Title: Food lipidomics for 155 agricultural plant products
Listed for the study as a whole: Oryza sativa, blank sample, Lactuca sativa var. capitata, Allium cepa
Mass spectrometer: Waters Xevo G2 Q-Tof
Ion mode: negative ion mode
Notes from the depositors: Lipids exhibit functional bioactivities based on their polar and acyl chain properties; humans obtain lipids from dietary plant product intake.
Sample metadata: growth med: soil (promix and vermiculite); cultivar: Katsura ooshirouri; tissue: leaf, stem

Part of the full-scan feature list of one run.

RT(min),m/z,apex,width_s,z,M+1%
6.02,870.632,4.6e2,4,-,-
6.02,1091.757,2.8e2,4,-,-
6.02,1044.703,4.3e2,4,1,66
6.02,692.442,2.9e2,3,-,-
6.03,835.626,5.3e2,2,-,-
6.03,670.453,4.4e2,6,-,-
6.03,650.503,3.1e2,4,-,-
6.03,837.616,2.9e2,2,-,-
6.03,766.621,2.1e2,6,-,-
6.03,150.065,2.0e2,3,-,-
6.04,747.512,4.0e2,4,-,-
6.05,926.556,4.6e2,4,-,-
6.05,849.619,2.6e2,4,-,-
6.06,924.617,4.3e2,5,-,-
6.07,847.621,5.0e2,4,-,-
6.07,694.460,2.4e2,6,-,-
6.08,911.623,4.7e2,5,-,-
6.08,696.465,4.6e2,3,-,-
6.08,859.649,3.7e2,4,-,-
6.08,925.606,3.5e2,6,-,-
6.08,883.686,2.7e2,4,-,-
6.08,824.605,2.2e2,3,-,-
6.09,180.842,4.9e2,3,-,-
6.09,747.604,3.0e2,5,-,-
6.10,515.508,2.7e2,4,-,-
6.10,927.557,2.5e2,2,-,-
6.11,144.882,3.9e2,5,-,-
6.11,1082.748,2.2e2,3,-,-
6.11,106.040,3.2e2,4,-,-
6.11,820.620,2.8e2,4,-,-
6.12,561.478,3.8e2,2,-,-
6.12,1440.920,3.1e2,4,-,-
6.12,600.527,4.2e2,4,-,-
6.12,136.048,2.3e2,2,-,-
6.13,958.737,2.7e2,3,-,-
6.14,811.635,3.0e2,3,-,-
6.14,666.642,2.9e2,3,-,-
6.14,124.050,2.2e2,3,-,-
6.14,927.510,2.0e2,2,-,-
6.15,560.474,3.6e2,2,-,-
